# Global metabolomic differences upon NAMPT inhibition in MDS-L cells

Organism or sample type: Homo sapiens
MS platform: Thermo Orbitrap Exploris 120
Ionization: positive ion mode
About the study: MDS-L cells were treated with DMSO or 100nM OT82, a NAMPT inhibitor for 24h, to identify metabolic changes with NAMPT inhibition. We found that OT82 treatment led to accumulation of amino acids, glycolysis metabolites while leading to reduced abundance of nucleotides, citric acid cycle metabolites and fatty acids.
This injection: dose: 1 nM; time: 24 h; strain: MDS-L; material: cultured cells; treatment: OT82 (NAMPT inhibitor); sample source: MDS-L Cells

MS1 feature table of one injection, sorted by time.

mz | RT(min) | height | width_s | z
149.940 | 4.05 | 9.3e4 | 9 | -
118.016 | 4.05 | 8.2e4 | 9 | -
272.914 | 4.05 | 7.9e4 | 3 | -
295.871 | 4.05 | 6.7e4 | 3 | -
179.493 | 4.05 | 6.6e4 | 4 | -
106.087 | 4.05 | 6.5e4 | 4 | -
77.500 | 4.05 | 5.6e4 | 3 | -
89.011 | 4.06 | 2.3e5 | 9 | -
155.975 | 4.06 | 1.8e5 | 13 | -
127.979 | 4.06 | 1.6e5 | 17 | -
110.009 | 4.06 | 9.5e4 | 3 | -
387.814 | 4.06 | 8.4e4 | 3 | -
145.954 | 4.06 | 7.4e4 | 4 | -
117.530 | 4.06 | 2.7e5 | 15 | -
114.022 | 4.06 | 1.8e5 | 14 | -
160.973 | 4.06 | 1.8e5 | 7 | -
117.028 | 4.06 | 1.6e5 | 1 | -
247.468 | 4.06 | 1.4e5 | 11 | -
351.436 | 4.06 | 1.2e5 | 4 | -
92.504 | 4.06 | 1.1e5 | 5 | -
329.919 | 4.06 | 8.5e4 | 6 | -
336.803 | 4.06 | 8.3e4 | 8 | -
441.189 | 4.06 | 8.0e4 | 10 | -
152.489 | 4.06 | 7.4e4 | 3 | -
283.263 | 4.06 | 6.6e4 | 2 | -
348.070 | 4.06 | 5.9e4 | 2 | -
359.819 | 4.06 | 1.8e5 | 9 | -
67.996 | 4.06 | 1.7e5 | 4 | -
69.495 | 4.06 | 1.2e5 | 3 | -
130.050 | 4.06 | 8.6e4 | 3 | -
143.963 | 4.06 | 8.5e4 | 2 | -
233.470 | 4.06 | 8.2e4 | 5 | -
371.446 | 4.06 | 7.1e4 | 3 | -
305.900 | 4.07 | 4.8e5 | 14 | -
271.917 | 4.07 | 1.9e5 | 18 | -
143.959 | 4.07 | 1.7e5 | 3 | -
114.972 | 4.07 | 1.2e5 | 4 | -
119.536 | 4.07 | 1.0e5 | 2 | -
188.458 | 4.07 | 7.6e4 | 6 | -
142.956 | 4.07 | 5.3e4 | 5 | -
321.987 | 4.07 | 2.7e5 | 11 | -
606.921 | 4.07 | 2.3e5 | 14 | -
139.041 | 4.07 | 2.1e5 | 14 | -
113.029 | 4.07 | 1.8e5 | 5 | -
126.987 | 4.07 | 1.3e5 | 5 | -
261.491 | 4.07 | 1.2e5 | 5 | -
104.542 | 4.07 | 9.7e4 | 8 | -
201.976 | 4.07 | 8.9e4 | 4 | -
124.978 | 4.08 | 1.1e5 | 8 | -
330.916 | 4.08 | 6.9e4 | 4 | -
193.989 | 4.08 | 1.2e5 | 15 | -
132.978 | 4.08 | 1.2e5 | 9 | -
170.488 | 4.08 | 1.1e5 | 10 | -
288.892 | 4.08 | 1.0e5 | 9 | -
130.979 | 4.08 | 9.0e4 | 4 | -
97.992 | 4.08 | 7.7e4 | 2 | -
200.989 | 4.08 | 6.4e4 | 8 | -
106.520 | 4.08 | 6.2e4 | 3 | -
98.532 | 4.08 | 5.8e4 | 2 | -
301.474 | 4.09 | 3.9e5 | 11 | -
96.961 | 4.09 | 1.9e5 | 11 | -
371.950 | 4.09 | 1.6e5 | 9 | -
69.495 | 4.09 | 1.2e5 | 2 | -
110.008 | 4.09 | 1.1e5 | 2 | -
108.015 | 4.09 | 9.3e4 | 2 | -
153.998 | 4.09 | 6.6e4 | 4 | -
272.902 | 4.09 | 6.2e4 | 2 | -
142.962 | 4.09 | 4.1e5 | 18 | -
98.016 | 4.09 | 3.6e5 | 3 | -
181.996 | 4.09 | 2.8e5 | 4 | -
326.920 | 4.09 | 1.4e5 | 14 | -
91.009 | 4.09 | 9.9e4 | 7 | -
146.973 | 4.09 | 9.1e4 | 6 | -
118.030 | 4.09 | 7.6e4 | 5 | -
137.964 | 4.09 | 6.9e4 | 5 | -
318.792 | 4.09 | 6.5e4 | 8 | -
107.518 | 4.10 | 2.7e5 | 10 | -
249.593 | 4.10 | 1.6e5 | 2 | -
78.500 | 4.10 | 8.7e4 | 4 | -
115.522 | 4.10 | 6.8e4 | 2 | -
176.949 | 4.10 | 5.9e4 | 2 | -
153.959 | 4.10 | 5.3e4 | 2 | -
420.788 | 4.10 | 4.7e4 | 3 | -
131.035 | 4.10 | 1.3e5 | 2 | -
154.486 | 4.10 | 9.8e4 | 4 | -
117.982 | 4.10 | 8.0e4 | 4 | -
187.959 | 4.10 | 6.2e4 | 2 | -
217.034 | 4.10 | 5.7e4 | 4 | -
357.952 | 4.10 | 3.2e5 | 12 | -
101.012 | 4.10 | 1.6e5 | 3 | -
277.860 | 4.10 | 7.6e4 | 3 | -
98.537 | 4.10 | 6.0e4 | 5 | -
98.487 | 4.10 | 5.6e4 | 1 | -
169.977 | 4.11 | 1.7e5 | 10 | -
103.009 | 4.11 | 9.1e4 | 4 | -
173.978 | 4.11 | 8.2e4 | 3 | -
120.089 | 4.11 | 8.1e4 | 5 | -
98.523 | 4.11 | 7.9e4 | 3 | -
238.928 | 4.11 | 7.3e4 | 5 | -
172.994 | 4.11 | 7.2e4 | 11 | -
98.525 | 4.11 | 5.7e4 | 4 | -
98.492 | 4.11 | 4.0e4 | 3 | -
114.972 | 4.11 | 2.6e5 | 3 | -
169.998 | 4.11 | 1.6e5 | 14 | -
154.979 | 4.11 | 1.3e5 | 1 | -
119.536 | 4.11 | 9.4e4 | 2 | -
163.965 | 4.11 | 6.4e4 | 5 | -
144.957 | 4.11 | 5.8e4 | 6 | -
98.487 | 4.11 | 5.7e4 | 4 | -
149.988 | 4.12 | 4.2e5 | 4 | -
168.484 | 4.12 | 1.5e5 | 4 | -
235.960 | 4.12 | 1.1e5 | 8 | -
328.434 | 4.12 | 9.9e4 | 2 | -
139.018 | 4.12 | 8.6e4 | 4 | -
311.453 | 4.12 | 7.4e4 | 4 | -
92.006 | 4.12 | 6.4e4 | 2 | -
122.019 | 4.12 | 5.9e4 | 2 | -
157.994 | 4.12 | 4.9e4 | 2 | -
227.983 | 4.12 | 2.1e5 | 16 | -
217.998 | 4.12 | 1.4e5 | 12 | -
200.991 | 4.12 | 1.4e5 | 6 | -
258.886 | 4.12 | 1.3e5 | 12 | -
251.929 | 4.12 | 5.7e4 | 8 | -
156.994 | 4.12 | 5.7e4 | 4 | -
97.991 | 4.12 | 4.7e4 | 2 | -
306.892 | 4.12 | 4.2e4 | 2 | -
111.039 | 4.13 | 3.1e5 | 3 | -
169.658 | 4.13 | 7.8e4 | 4 | -
100.112 | 4.13 | 7.7e4 | 4 | -
242.884 | 4.13 | 6.3e4 | 2 | -
108.962 | 4.13 | 5.8e4 | 2 | -
87.506 | 4.13 | 5.5e4 | 4 | -
114.526 | 4.13 | 5.2e4 | 2 | -
304.892 | 4.13 | 4.8e5 | 18 | -
145.985 | 4.13 | 9.6e4 | 3 | -
120.026 | 4.13 | 8.5e4 | 4 | -
98.500 | 4.13 | 7.1e4 | 4 | -
102.092 | 4.13 | 5.6e4 | 2 | -
350.933 | 4.14 | 1.5e5 | 8 | -
97.969 | 4.14 | 1.3e5 | 5 | -
96.011 | 4.14 | 1.1e5 | 3 | -
369.460 | 4.14 | 9.6e4 | 6 | -
69.495 | 4.14 | 9.1e4 | 6 | -
83.039 | 4.14 | 7.1e4 | 6 | -
254.916 | 4.14 | 4.9e4 | 3 | -
96.961 | 4.14 | 1.7e5 | 8 | -
97.969 | 4.14 | 1.3e5 | 2 | -
270.619 | 4.14 | 6.8e4 | 2 | -
106.520 | 4.14 | 6.0e4 | 4 | -
269.211 | 4.14 | 5.5e4 | 4 | -
119.957 | 4.14 | 5.5e4 | 9 | -
133.975 | 4.15 | 1.4e5 | 4 | -
92.522 | 4.15 | 8.4e4 | 6 | -
92.014 | 4.15 | 7.3e4 | 6 | -
173.978 | 4.15 | 6.4e4 | 9 | -
301.976 | 4.15 | 6.4e4 | 7 | -
348.071 | 4.15 | 4.4e4 | 8 | -
100.039 | 4.15 | 4.2e4 | 2 | -
409.900 | 4.15 | 4.0e4 | 2 | -
147.970 | 4.15 | 4.4e5 | 12 | -
114.967 | 4.15 | 4.0e5 | 11 | -
149.988 | 4.15 | 3.1e5 | 2 | -
98.016 | 4.15 | 2.9e5 | 2 | -
348.947 | 4.15 | 2.0e5 | 9 | -
113.528 | 4.15 | 1.3e5 | 3 | -
108.023 | 4.15 | 1.0e5 | 4 | -
174.977 | 4.15 | 8.8e4 | 19 | -
336.935 | 4.15 | 8.8e4 | 8 | -
371.446 | 4.15 | 7.9e4 | 3 | -
163.491 | 4.15 | 7.1e4 | 3 | -
318.908 | 4.15 | 7.0e4 | 10 | -
173.001 | 4.15 | 6.8e4 | 8 | -
336.941 | 4.15 | 5.4e4 | 2 | -
248.901 | 4.15 | 5.3e4 | 2 | -
190.979 | 4.15 | 5.2e4 | 1 | -
320.884 | 4.15 | 5.2e4 | 2 | -
387.814 | 4.15 | 4.8e4 | 3 | -
101.020 | 4.15 | 4.7e4 | 5 | -
252.401 | 4.15 | 4.5e4 | 3 | -
297.917 | 4.15 | 3.9e4 | 2 | -
114.972 | 4.15 | 3.1e5 | 2 | -
203.081 | 4.15 | 2.4e5 | 12 | -
246.863 | 4.15 | 1.0e5 | 8 | -
172.991 | 4.15 | 8.8e4 | 2 | -
187.959 | 4.15 | 7.3e4 | 4 | -
201.008 | 4.15 | 4.5e4 | 1 | -
277.860 | 4.15 | 4.5e4 | 2 | -
156.976 | 4.16 | 2.4e5 | 6 | -
113.029 | 4.16 | 1.5e5 | 2 | -
226.954 | 4.16 | 8.3e4 | 5 | -
154.475 | 4.16 | 7.5e4 | 4 | -
131.022 | 4.16 | 6.7e4 | 5 | -
404.816 | 4.16 | 1.5e5 | 9 | -
78.500 | 4.16 | 9.8e4 | 2 | -
213.076 | 4.16 | 6.0e4 | 4 | -
175.977 | 4.16 | 5.8e4 | 15 | -
98.501 | 4.16 | 5.4e4 | 3 | -
146.081 | 4.16 | 5.1e4 | 7 | -
68.489 | 4.16 | 4.6e4 | 3 | -
299.913 | 4.17 | 2.6e5 | 14 | -
179.493 | 4.17 | 7.2e4 | 1 | -
140.041 | 4.17 | 5.9e4 | 4 | -
130.979 | 4.17 | 5.5e4 | 7 | -
356.955 | 4.17 | 4.9e4 | 3 | -
77.500 | 4.17 | 4.5e4 | 3 | -
159.958 | 4.17 | 4.3e4 | 3 | -
102.533 | 4.17 | 3.9e4 | 2 | -
156.966 | 4.17 | 4.1e5 | 31 | -
203.085 | 4.17 | 2.4e5 | 12 | -
303.884 | 4.17 | 1.3e5 | 5 | -
173.985 | 4.17 | 7.3e4 | 5 | -
119.517 | 4.17 | 7.2e4 | 8 | -
306.892 | 4.17 | 6.9e4 | 3 | -
358.454 | 4.17 | 6.8e4 | 5 | -
169.002 | 4.17 | 4.9e4 | 10 | -
104.031 | 4.17 | 4.9e4 | 3 | -
153.998 | 4.17 | 4.7e4 | 2 | -
114.517 | 4.17 | 4.5e4 | 2 | -
135.907 | 4.17 | 4.1e4 | 2 | -
177.982 | 4.17 | 4.1e4 | 1 | -
201.991 | 4.18 | 1.3e5 | 2 | -
247.468 | 4.18 | 9.9e4 | 8 | -
153.959 | 4.18 | 4.8e4 | 3 | -
128.951 | 4.18 | 1.1e5 | 19 | -
72.937 | 4.18 | 9.7e4 | 6 | -
201.984 | 4.18 | 8.2e4 | 8 | -
190.993 | 4.18 | 8.2e4 | 11 | -
112.021 | 4.18 | 7.6e4 | 5 | -
169.086 | 4.18 | 6.3e4 | 4 | -
119.536 | 4.18 | 5.9e4 | 4 | -
272.902 | 4.18 | 5.0e4 | 4 | -
148.472 | 4.18 | 4.9e4 | 1 | -
155.978 | 4.18 | 3.4e4 | 2 | -
276.897 | 4.19 | 5.1e5 | 18 | -
127.972 | 4.19 | 1.2e5 | 5 | -
101.012 | 4.19 | 1.1e5 | 5 | -
359.938 | 4.19 | 8.0e4 | 4 | 2
128.971 | 4.19 | 6.5e4 | 9 | -
206.938 | 4.19 | 6.1e4 | 2 | -
106.022 | 4.19 | 6.0e4 | 6 | -
98.500 | 4.19 | 4.6e4 | 3 | -
177.974 | 4.19 | 4.6e4 | 11 | -
189.980 | 4.19 | 4.5e4 | 5 | -
108.962 | 4.19 | 4.5e4 | 4 | -
104.522 | 4.19 | 3.7e4 | 2 | -
302.896 | 4.19 | 7.4e4 | 8 | -
117.538 | 4.19 | 6.2e4 | 4 | -
345.940 | 4.19 | 3.6e4 | 2 | -
131.023 | 4.19 | 3.5e4 | 1 | -
149.988 | 4.19 | 2.3e5 | 11 | -
187.960 | 4.19 | 9.3e4 | 9 | -
214.004 | 4.19 | 8.4e4 | 7 | -
190.004 | 4.19 | 8.0e4 | 9 | -
145.986 | 4.19 | 6.6e4 | 4 | -
158.081 | 4.19 | 6.3e4 | 5 | -
170.469 | 4.19 | 6.1e4 | 1 | -
111.985 | 4.19 | 4.6e4 | 4 | -
98.527 | 4.19 | 4.5e4 | 2 | -
100.033 | 4.19 | 4.2e4 | 5 | -
108.015 | 4.20 | 1.5e5 | 1 | -
197.992 | 4.20 | 1.3e5 | 15 | -
117.982 | 4.20 | 7.2e4 | 4 | -
252.401 | 4.20 | 6.8e4 | 3 | -
195.102 | 4.20 | 5.8e4 | 3 | -
270.619 | 4.20 | 5.7e4 | 2 | -
174.956 | 4.20 | 5.3e4 | 4 | -
391.285 | 4.20 | 4.2e4 | 2 | -
98.487 | 4.20 | 4.1e4 | 2 | -
503.157 | 4.20 | 3.8e4 | 2 | -
119.029 | 4.20 | 2.3e5 | 7 | -
173.989 | 4.20 | 1.0e5 | 5 | -
96.011 | 4.20 | 8.2e4 | 5 | -
122.019 | 4.20 | 6.9e4 | 5 | -
188.458 | 4.20 | 5.8e4 | 6 | -
248.901 | 4.20 | 4.9e4 | 2 | -
204.088 | 4.20 | 4.4e4 | 3 | -
78.500 | 4.21 | 9.3e4 | 5 | -
69.494 | 4.21 | 5.7e4 | 4 | -
113.029 | 4.21 | 1.1e5 | 4 | -
363.790 | 4.21 | 6.9e4 | 13 | -
288.892 | 4.21 | 6.7e4 | 4 | -
381.800 | 4.21 | 4.7e4 | 3 | -
98.497 | 4.21 | 4.7e4 | 6 | -
330.916 | 4.21 | 4.4e4 | 2 | -
159.962 | 4.22 | 1.9e5 | 23 | -
74.060 | 4.22 | 5.3e4 | 3 | -
83.086 | 4.22 | 5.0e4 | 5 | -
201.008 | 4.22 | 4.8e4 | 3 | -
118.030 | 4.22 | 4.2e4 | 9 | -
152.071 | 4.22 | 4.1e4 | 4 | -
133.975 | 4.22 | 1.4e5 | 3 | -
92.522 | 4.22 | 8.7e4 | 10 | -
100.932 | 4.22 | 6.1e4 | 5 | -
160.965 | 4.22 | 5.2e4 | 5 | -
102.092 | 4.22 | 4.6e4 | 2 | -
115.968 | 4.22 | 4.0e4 | 3 | -
109.524 | 4.23 | 2.4e5 | 6 | -
99.516 | 4.23 | 1.4e5 | 2 | -
311.453 | 4.23 | 6.3e4 | 8 | -
137.964 | 4.23 | 5.1e4 | 5 | -
201.976 | 4.23 | 5.1e4 | 5 | -
360.441 | 4.23 | 3.6e4 | 3 | -
243.899 | 4.23 | 3.4e4 | 4 | -
105.520 | 4.23 | 4.9e5 | 3 | -
143.959 | 4.23 | 1.4e5 | 2 | -
116.962 | 4.23 | 1.1e5 | 22 | -
90.510 | 4.23 | 7.2e4 | 2 | -
177.975 | 4.23 | 7.0e4 | 8 | -
278.897 | 4.23 | 6.5e4 | 10 | -
137.483 | 4.23 | 6.3e4 | 8 | -
160.984 | 4.23 | 4.5e4 | 5 | -
169.086 | 4.23 | 4.2e4 | 3 | -
92.014 | 4.24 | 6.1e4 | 2 | -
140.981 | 4.24 | 5.7e4 | 3 | -
185.081 | 4.24 | 5.4e4 | 4 | -
173.956 | 4.24 | 4.1e4 | 2 | -
118.050 | 4.24 | 4.1e4 | 4 | -
98.060 | 4.24 | 3.3e4 | 6 | -
91.028 | 4.24 | 1.4e5 | 5 | -
117.935 | 4.24 | 8.6e4 | 14 | -
274.901 | 4.24 | 8.3e4 | 5 | -
289.889 | 4.24 | 6.6e4 | 7 | -
236.957 | 4.24 | 4.4e4 | 4 | -
87.506 | 4.24 | 3.9e4 | 5 | -
253.216 | 4.24 | 3.5e4 | 3 | -
109.516 | 4.24 | 1.0e5 | 3 | -
217.003 | 4.24 | 9.0e4 | 11 | -
69.495 | 4.24 | 8.2e4 | 3 | -
365.193 | 4.24 | 6.1e4 | 6 | -
100.513 | 4.24 | 5.9e4 | 8 | -
277.860 | 4.24 | 5.6e4 | 5 | -
74.060 | 4.24 | 5.3e4 | 6 | -
170.961 | 4.24 | 4.8e4 | 10 | -
252.937 | 4.24 | 4.4e4 | 2 | -
74.531 | 4.25 | 4.2e4 | 3 | -
294.863 | 4.25 | 9.4e4 | 12 | -
578.926 | 4.25 | 5.3e4 | 10 | -
155.070 | 4.25 | 3.3e4 | 1 | -
98.016 | 4.26 | 2.0e5 | 3 | -
101.012 | 4.26 | 1.2e5 | 2 | -
201.008 | 4.26 | 5.5e4 | 9 | -
104.071 | 4.26 | 5.0e4 | 8 | -
156.065 | 4.26 | 4.3e4 | 4 | -
104.522 | 4.26 | 4.2e4 | 4 | -
98.500 | 4.26 | 3.9e4 | 2 | -
209.013 | 4.26 | 3.6e4 | 2 | -
350.933 | 4.26 | 7.0e4 | 3 | -
120.026 | 4.26 | 6.0e4 | 8 | -
130.979 | 4.26 | 5.1e4 | 5 | -
142.956 | 4.26 | 3.7e4 | 2 | -
297.917 | 4.26 | 3.6e4 | 2 | -
213.983 | 4.26 | 3.3e4 | 2 | -
98.526 | 4.26 | 3.1e4 | 3 | -
114.073 | 4.26 | 3.1e4 | 2 | -
105.520 | 4.27 | 4.1e5 | 12 | -
224.465 | 4.27 | 6.8e4 | 5 | -
112.021 | 4.27 | 6.3e4 | 4 | -
143.963 | 4.27 | 4.6e4 | 8 | -
176.950 | 4.27 | 4.1e4 | 2 | -
204.089 | 4.27 | 4.0e4 | 2 | -
296.860 | 4.27 | 3.6e4 | 4 | -
156.991 | 4.27 | 4.0e5 | 2 | -
189.008 | 4.27 | 7.2e4 | 10 | -
145.990 | 4.27 | 5.8e4 | 11 | -
186.076 | 4.27 | 4.4e4 | 2 | -
345.894 | 4.27 | 3.6e4 | 11 | -
194.118 | 4.27 | 3.4e4 | 4 | -
100.014 | 4.28 | 2.4e5 | 6 | -
113.029 | 4.28 | 9.4e4 | 4 | -
306.892 | 4.28 | 5.3e4 | 16 | -
117.538 | 4.28 | 4.0e4 | 6 | -
134.973 | 4.29 | 4.7e4 | 11 | -
173.960 | 4.29 | 3.7e4 | 4 | -
201.466 | 4.29 | 3.6e4 | 3 | -
159.006 | 4.29 | 3.2e4 | 2 | -
100.033 | 4.29 | 3.1e4 | 2 | -
108.962 | 4.29 | 2.8e4 | 4 | -
143.959 | 4.29 | 1.1e5 | 3 | -
112.976 | 4.29 | 3.8e4 | 5 | -
337.439 | 4.29 | 3.6e4 | 8 | -
98.498 | 4.29 | 3.2e4 | 5 | -
156.991 | 4.30 | 4.6e5 | 4 | -
104.031 | 4.30 | 6.3e4 | 2 | -
139.003 | 4.30 | 3.9e4 | 2 | -
135.945 | 4.30 | 3.8e4 | 3 | -
69.495 | 4.30 | 3.8e4 | 3 | -
339.860 | 4.30 | 3.6e4 | 2 | -
391.284 | 4.30 | 3.2e4 | 6 | -
170.985 | 4.30 | 2.9e4 | 4 | -
93.004 | 4.30 | 4.2e4 | 2 | -
166.004 | 4.30 | 3.0e4 | 3 | -
119.029 | 4.31 | 1.8e5 | 1 | -
210.933 | 4.31 | 5.4e4 | 9 | -
271.894 | 4.31 | 4.5e4 | 5 | -
233.470 | 4.31 | 3.2e4 | 4 | -
119.517 | 4.31 | 5.4e4 | 7 | -
320.884 | 4.31 | 4.5e4 | 4 | -
98.060 | 4.31 | 4.0e4 | 3 | -
96.011 | 4.32 | 6.6e4 | 2 | -
249.957 | 4.32 | 4.9e4 | 6 | -
